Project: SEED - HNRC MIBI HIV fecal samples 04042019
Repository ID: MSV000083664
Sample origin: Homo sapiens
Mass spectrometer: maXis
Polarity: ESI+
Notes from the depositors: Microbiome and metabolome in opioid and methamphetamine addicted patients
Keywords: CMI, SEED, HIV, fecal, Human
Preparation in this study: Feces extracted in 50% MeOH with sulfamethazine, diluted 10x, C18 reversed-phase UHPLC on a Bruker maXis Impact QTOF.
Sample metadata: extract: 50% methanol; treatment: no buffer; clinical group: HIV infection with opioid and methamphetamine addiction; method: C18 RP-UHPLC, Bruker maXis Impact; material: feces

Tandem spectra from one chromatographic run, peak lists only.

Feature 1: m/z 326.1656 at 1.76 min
m/z;norm. int.
107.051;18
110.074;5
148.064;40
207.115;24
220.122;100
221.126;10
280.167;6
326.169;12

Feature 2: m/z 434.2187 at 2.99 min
m/z;norm. int.
86.099;5
87.045;28
95.050;6
107.051;73
108.054;8
120.081;9
123.046;40
133.088;7
140.047;10
155.072;43
166.090;4
183.067;81
184.072;11
193.088;100
194.092;11
201.126;4
251.073;9
252.163;16
350.140;16
421.208;6
434.217;25

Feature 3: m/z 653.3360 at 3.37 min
m/z;norm. int.
86.097;4
120.082;3
129.102;5
140.071;2
147.084;3
155.084;2
167.078;3
180.103;4
182.082;6
197.133;4
215.136;3
251.149;3
280.089;3
329.143;4
343.155;3
347.158;5
351.149;3
367.130;4
391.164;4
411.212;3
622.033;4
650.342;3
651.285;5
653.334;100

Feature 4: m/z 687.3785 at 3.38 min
m/z;norm. int.
86.097;6
120.083;6
129.104;9
136.077;10
164.072;8
182.082;8
186.124;5
215.143;7
229.155;5
303.168;5
347.156;8
427.191;5
684.269;4
685.292;5
685.367;7
687.377;100

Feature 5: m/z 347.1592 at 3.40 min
m/z;norm. int.
116.071;6
120.082;8
129.102;8
134.097;7
148.074;16
159.096;6
180.102;7
204.065;87
207.114;5
210.090;5
220.030;7
226.101;5
247.073;7
255.071;5
259.120;6
284.114;7
313.193;5
317.029;34
332.057;7
347.158;100

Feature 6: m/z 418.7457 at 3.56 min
m/z;norm. int.
89.060;39
101.063;6
107.050;18
120.082;5
121.031;22
133.067;9
133.087;39
145.087;8
159.092;10
165.057;100
166.060;11
177.114;12
180.102;13
189.044;5
207.067;74
208.069;8
211.077;9
217.106;7
233.076;5
239.073;7
251.094;27
261.130;5
271.098;9
273.128;6
287.148;6
305.159;13
317.159;8
331.174;6
349.184;14
357.135;45
358.139;12
361.185;16
393.212;17
394.219;5
405.210;28
406.218;5

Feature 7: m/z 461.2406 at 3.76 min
m/z;norm. int.
126.092;5
138.093;5
157.062;9
168.104;7
180.104;100
181.106;10
414.299;11
415.304;7
458.291;25
459.295;14

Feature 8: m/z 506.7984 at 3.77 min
m/z;norm. int.
84.085;15
89.061;64
99.045;13
101.062;19
120.083;36
126.096;15
129.101;17
131.051;17
131.083;13
133.087;100
145.087;26
159.092;14
166.091;18
168.106;14
169.135;16
177.113;25
180.103;46
183.116;22
197.104;14
201.126;32
208.099;16
305.164;28
317.178;12
349.181;23
361.167;16
393.209;45
394.214;14
405.212;38
406.206;16
419.228;16
437.238;24
449.240;27
481.256;39
482.263;17
493.259;36
494.269;15

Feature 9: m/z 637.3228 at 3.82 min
m/z;norm. int.
343.167;35
344.174;100
345.178;21
469.258;20
470.261;6
512.239;14
513.244;4
637.322;43

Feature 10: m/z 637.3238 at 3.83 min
m/z;norm. int.
343.167;34
344.174;100
345.178;23
469.258;17
470.261;6
512.241;12
634.344;4
637.323;38

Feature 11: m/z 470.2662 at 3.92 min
m/z;norm. int.
110.073;12
120.084;4
126.094;10
156.078;15
166.088;11
180.105;7
199.183;5
285.160;6
301.158;8
303.174;4
344.173;6
345.182;100
346.187;18
347.190;5
422.308;5
468.307;21
470.265;50

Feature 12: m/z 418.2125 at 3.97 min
m/z;norm. int.
120.083;6
180.103;6
235.127;4
249.139;6
294.139;100
295.142;39
296.149;4
416.318;24

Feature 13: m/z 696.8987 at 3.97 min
m/z;norm. int.
74.060;10
87.047;15
89.062;21
95.055;9
120.080;15
129.104;9
133.088;100
134.094;12
136.077;15
156.080;10
159.090;18
166.090;11
168.104;12
177.114;24
180.103;28
187.073;9
217.094;9
239.149;11
305.160;22
313.123;14
329.187;9
331.182;11
349.187;23
353.214;9
375.198;10
379.195;11
393.209;12
415.253;11
418.212;12
437.236;32
481.272;19
525.288;12
554.131;9
694.302;10
694.382;9
695.336;12

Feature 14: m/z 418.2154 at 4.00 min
m/z;norm. int.
107.051;47
108.056;7
120.080;6
124.081;5
126.093;7
144.084;8
146.062;9
159.094;4
166.085;8
180.102;8
188.071;31
189.073;6
232.099;6
235.128;8
241.074;4
249.139;5
250.128;5
258.111;6
276.127;4
291.133;6
294.136;100
295.142;54
296.140;15
305.145;4
416.324;8

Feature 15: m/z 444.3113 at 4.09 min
m/z;norm. int.
121.065;4
128.072;7
129.077;5
150.060;7
159.117;6
180.105;10
243.140;5
291.168;4
303.160;5
307.203;5
349.216;4
385.239;9
427.243;6
428.316;44
429.318;12
430.333;100
431.341;7
444.310;29

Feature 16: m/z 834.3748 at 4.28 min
m/z;norm. int.
180.104;100
181.107;10
305.187;8
530.196;15
531.197;6

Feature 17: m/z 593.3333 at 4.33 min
m/z;norm. int.
129.103;6
151.041;8
166.087;5
204.139;4
271.102;5
299.177;66
300.185;100
301.188;30
330.099;9
333.112;4
345.183;21
410.245;4
424.265;7
425.271;37
426.269;13
452.174;6
466.236;4
467.117;4
468.247;17
470.266;37
471.270;17
472.272;4
590.326;6
591.201;4
591.311;7
593.331;54

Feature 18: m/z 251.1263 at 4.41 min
m/z;norm. int.
134.048;43
165.025;15
167.028;5
182.051;100
183.052;9
184.046;5
194.051;7

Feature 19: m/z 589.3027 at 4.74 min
m/z;norm. int.
120.081;4
129.104;5
180.103;13
255.147;4
269.132;5
289.155;4
293.185;5
299.137;12
301.154;5
344.172;7
362.218;5
363.233;5
371.196;5
376.237;5
406.213;27
408.225;4
420.229;67
421.236;100
422.242;25
423.247;7
466.227;9
586.338;5
587.274;5
589.301;22

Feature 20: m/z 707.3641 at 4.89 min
m/z;norm. int.
110.071;4
159.097;4
168.102;4
180.102;7
290.101;21
292.121;11
345.181;9
379.170;5
397.176;10
417.199;9
421.179;4
422.179;5
439.190;10
440.193;9
449.243;4
455.181;10
456.201;4
457.197;16
470.269;24
471.263;7
504.260;4
522.257;6
523.265;4
547.269;4
564.268;11
580.267;18
581.267;12
582.284;42
583.286;12
593.327;4
594.336;4
595.349;59
596.350;16
689.357;4
705.349;12
707.365;100

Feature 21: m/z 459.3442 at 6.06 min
m/z;norm. int.
123.118;9
159.117;7
165.093;8
176.993;5
251.037;8
456.303;6
457.330;25
459.344;100

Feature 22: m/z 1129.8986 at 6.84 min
m/z;norm. int.
323.276;4
341.285;14
359.297;100
360.299;25
361.302;4

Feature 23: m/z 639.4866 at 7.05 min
m/z;norm. int.
321.211;36
339.223;100
340.227;23
357.233;93
358.238;19
375.243;18
639.484;27

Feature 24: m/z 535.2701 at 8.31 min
m/z;norm. int.
120.967;23
142.027;11
164.010;22
282.277;4
355.063;5
435.243;4
447.222;4
507.276;10
535.272;100

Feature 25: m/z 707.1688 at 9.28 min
m/z;norm. int.
73.049;2
149.045;3
184.076;3
207.034;2
223.065;5
224.065;3
225.061;4
267.002;2
269.001;3
281.054;3
282.054;2
283.050;3
285.014;3
286.014;1
287.009;2
299.067;3
301.065;2
341.015;4
342.018;2
343.017;3
355.071;9
356.073;8
357.071;11
358.073;4
359.029;2
359.065;1
360.031;2
361.030;3
371.102;2
373.099;3
427.316;3
429.090;2
430.090;2
431.086;3
538.519;4
707.167;100

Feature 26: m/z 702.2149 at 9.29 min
m/z;norm. int.
73.049;7
147.069;5
149.047;12
184.075;14
207.034;10
223.066;45
224.067;7
225.045;16
267.000;19
268.998;4
281.052;33
282.054;8
283.051;5
285.013;22
286.008;4
297.083;8
299.062;29
300.063;9
301.063;5
341.018;19
342.017;11
343.019;6
355.070;100
356.070;32
357.069;18
359.031;30
360.031;11
361.027;6
371.103;29
372.104;8
373.096;5
429.090;23
430.090;8
431.090;5

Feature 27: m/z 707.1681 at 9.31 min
m/z;norm. int.
142.940;2
149.047;2
164.921;4
184.074;10
185.081;4
223.065;6
225.039;2
225.063;3
226.045;2
252.271;2
267.000;2
268.999;2
281.053;4
282.054;4
283.052;4
285.012;3
287.007;3
299.062;3
341.020;2
343.021;2
355.068;7
356.073;6
357.070;11
358.068;5
361.026;3
373.095;4
427.318;6
431.087;6
524.500;4
536.534;2
538.519;8
539.522;4
704.611;3
707.168;100

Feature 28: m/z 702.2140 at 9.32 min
m/z;norm. int.
120.968;14
147.070;10
149.047;9
164.009;14
184.075;47
207.032;10
223.066;48
224.068;8
267.000;29
281.051;18
282.055;13
285.010;20
286.014;9
297.083;9
299.064;43
341.020;50
342.016;11
355.072;100
356.070;39
357.068;25
358.073;8
359.031;28
360.026;13
361.025;8
371.103;32
372.101;15
373.091;11
429.089;20
430.091;11
431.085;19
447.119;8
524.505;15
558.516;19
559.521;12
576.537;8
700.542;10

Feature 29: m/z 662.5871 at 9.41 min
m/z;norm. int.
142.941;1
164.926;2
197.918;2
236.953;2
264.849;2
358.283;2
380.333;6
660.584;3
662.586;100

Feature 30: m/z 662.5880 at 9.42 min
m/z;norm. int.
164.922;1
264.847;2
380.332;3
381.335;2
659.486;3
660.551;1
662.588;100

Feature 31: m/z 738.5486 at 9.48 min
m/z;norm. int.
207.211;1
255.209;1
415.319;3
416.324;1
455.291;2
484.329;1
558.485;1
735.534;2
738.547;100

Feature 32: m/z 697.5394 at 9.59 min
m/z;norm. int.
120.968;3
121.102;2
140.119;2
142.940;2
147.120;3
158.085;2
159.121;3
164.008;2
190.905;2
319.239;3
321.245;7
322.253;2
323.257;9
339.270;4
340.269;2
341.018;3
355.070;5
397.272;4
414.303;12
415.314;2
429.083;2
522.525;5
523.527;2
524.513;3
558.521;6
656.499;8
657.510;3
678.586;3
680.598;11
681.601;7
682.613;2
694.661;3
695.521;37
697.537;100

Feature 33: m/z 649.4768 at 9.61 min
m/z;norm. int.
128.032;3
173.132;1
266.284;1
282.279;1
284.295;3
334.235;2
359.258;1
407.253;6
421.267;10
422.266;2
516.445;1
544.440;2
552.534;2
562.447;13
563.454;5
587.469;1
587.548;1
631.472;5
634.652;3
646.528;1
647.445;2
647.500;1
649.475;100

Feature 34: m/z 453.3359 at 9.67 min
m/z;norm. int.
187.038;100
188.045;11
270.314;7
286.182;5
450.299;5
453.337;29

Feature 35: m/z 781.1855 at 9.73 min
m/z;norm. int.
73.049;2
147.066;2
149.047;2
223.064;5
224.064;2
225.043;2
267.000;3
267.998;1
281.052;4
282.053;3
283.051;3
285.011;2
286.013;1
287.009;2
298.081;1
299.063;5
300.064;3
301.059;2
341.017;2
342.019;3
343.017;3
355.071;14
356.071;10
357.069;12
358.071;3
359.030;3
360.031;3
361.028;4
371.101;3
372.104;4
373.100;4
374.097;2
429.089;2
430.088;2
431.087;5
781.185;100

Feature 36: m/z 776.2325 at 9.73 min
m/z;norm. int.
73.048;4
147.066;5
149.047;5
207.035;5
223.065;32
224.067;9
225.044;10
267.001;15
281.053;30
282.053;6
285.012;14
286.011;4
297.082;11
299.065;30
300.065;7
341.019;24
342.022;11
343.015;5
355.071;100
356.072;33
357.067;22
359.031;26
360.031;8
361.029;6
371.102;30
372.103;14
373.097;5
415.037;5
429.090;21
430.091;11
431.088;6
445.123;8
446.125;5

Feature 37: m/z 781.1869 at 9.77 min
m/z;norm. int.
73.048;5
148.004;3
149.046;3
187.040;3
223.069;6
224.066;3
225.062;3
267.001;2
281.053;4
282.050;3
283.052;4
285.013;3
287.009;4
297.086;3
299.065;6
301.067;3
341.020;2
342.022;3
343.016;4
355.072;7
356.073;12
357.070;14
358.069;8
359.030;4
361.028;3
371.100;4
373.098;7
429.325;2
430.092;3
431.089;5
447.115;4
486.261;3
522.530;3
523.532;2
524.500;3
781.186;100

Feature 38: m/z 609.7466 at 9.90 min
m/z;norm. int.
142.940;5
164.920;6
310.315;5
317.212;7
321.240;8
389.256;3
609.747;100

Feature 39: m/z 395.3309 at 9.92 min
m/z;norm. int.
81.072;13
107.051;7
157.101;6
271.206;7
395.331;100

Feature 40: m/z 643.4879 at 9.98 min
m/z;norm. int.
95.086;4
106.050;4
145.062;3
237.223;4
282.278;3
349.235;5
429.335;3
578.512;19
579.514;4
641.471;21
643.489;100
